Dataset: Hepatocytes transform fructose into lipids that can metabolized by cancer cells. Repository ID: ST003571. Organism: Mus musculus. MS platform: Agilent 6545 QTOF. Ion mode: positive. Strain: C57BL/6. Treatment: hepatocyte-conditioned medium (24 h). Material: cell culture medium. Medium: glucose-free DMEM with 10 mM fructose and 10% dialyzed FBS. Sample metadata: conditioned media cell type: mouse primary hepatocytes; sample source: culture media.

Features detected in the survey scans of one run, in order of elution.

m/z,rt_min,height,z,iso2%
593.4,11.98,3.6e2,-,-
224.9,12.00,3.4e2,-,-
684.6,12.00,2.9e2,-,-
484.4,12.01,4.0e2,-,-
848.5,12.01,3.7e2,-,-
723.6,12.01,3.2e2,-,-
637.5,12.02,3.9e2,-,-
704.5,12.02,2.8e2,-,-
412.9,12.02,3.4e2,-,-
236.9,12.06,3.6e2,-,-
968.8,12.06,3.3e2,-,-
660.5,12.07,3.9e2,-,-
760.5,12.10,4.0e2,-,-
550.9,12.10,3.3e2,-,-
858.7,12.12,3.3e2,-,-
748.8,12.13,3.8e2,-,-
860.7,12.13,3.2e2,-,-
836.8,12.16,4.5e2,-,-
458.4,12.16,5.1e2,-,-
434.8,12.16,3.9e2,-,-
412.9,12.18,3.0e2,-,-
593.4,12.19,3.8e2,-,-
716.4,12.21,3.4e2,-,-
876.1,12.21,2.7e2,-,-
848.5,12.21,3.5e2,-,-
968.8,12.21,2.3e2,-,-
748.8,12.25,3.0e2,-,-
528.4,12.26,5.0e2,-,-
571.4,12.27,4.7e2,-,-
876.5,12.27,2.7e2,-,-
684.6,12.28,4.9e2,-,-
682.8,12.31,4.5e2,-,-
473.3,12.32,3.0e2,-,-
1263.6,12.36,4.1e2,1,-
550.9,12.36,4.0e2,-,-
1095.6,12.37,2.7e2,-,-
528.4,12.38,3.5e2,-,-
716.4,12.42,3.3e2,-,-
640.5,12.43,4.2e2,-,-
286.9,12.46,3.4e2,-,-
704.5,12.46,2.6e2,-,-
936.6,12.50,2.4e2,-,-
892.5,12.55,2.9e2,-,-
214.9,12.56,3.3e2,-,-
456.8,12.60,4.9e2,-,-
684.6,12.60,2.7e2,-,-
596.5,12.61,4.3e2,-,-
716.4,12.62,3.4e2,-,-
892.5,12.64,3.0e2,-,-
430.4,12.65,4.8e2,-,-
642.4,12.65,3.8e2,-,-
748.7,12.66,3.2e2,-,-
434.8,12.67,4.1e2,-,-
770.8,12.67,4.0e2,-,-
712.5,12.67,4.0e2,-,-
528.4,12.67,3.7e2,-,-
304.3,12.68,5.3e2,-,-
804.5,12.68,5.2e2,-,-
276.3,12.68,4.8e2,-,-
356.4,12.68,4.6e2,-,-
848.5,12.68,4.1e2,-,-
302.2,12.69,5.3e2,-,-
645.6,12.69,4.3e2,-,-
632.8,12.69,3.5e2,-,-
440.4,12.69,2.8e2,-,-
1094.9,12.70,4.8e2,-,-
792.8,12.70,4.6e2,-,-
615.6,12.70,4.1e2,-,-
214.9,12.70,3.6e2,-,-
654.8,12.70,2.9e2,-,-
391.2,12.70,2.7e2,-,-
1095.1,12.70,4.1e2,-,-
307.3,12.70,2.9e2,-,-
412.9,12.72,3.4e2,-,-
266.2,12.72,3.3e2,-,-
641.6,12.73,3.7e2,-,-
593.6,12.75,4.5e2,-,-
616.5,12.75,4.4e2,-,-
858.7,12.75,3.6e2,-,-
265.3,12.78,3.5e2,-,-
792.8,12.79,4.7e2,-,-
323.3,12.80,4.0e2,-,-
195.2,12.80,3.5e2,-,-
185.2,12.80,3.7e2,-,-
227.2,12.81,4.9e2,-,-
315.2,12.81,3.8e2,-,-
209.2,12.81,2.7e2,-,-
237.2,12.82,3.4e2,-,-
251.2,12.82,3.2e2,-,-
514.3,12.83,4.4e2,-,-
167.1,12.84,4.6e2,-,-
177.2,12.84,4.0e2,-,-
537.4,12.84,5.1e2,-,-
181.2,12.84,4.5e2,-,-
205.2,12.85,3.7e2,-,-
223.2,12.85,3.6e2,-,-
552.5,12.86,4.2e2,-,-
880.7,12.87,3.1e2,-,-
836.8,12.89,3.8e2,-,-
572.4,12.89,3.8e2,-,-
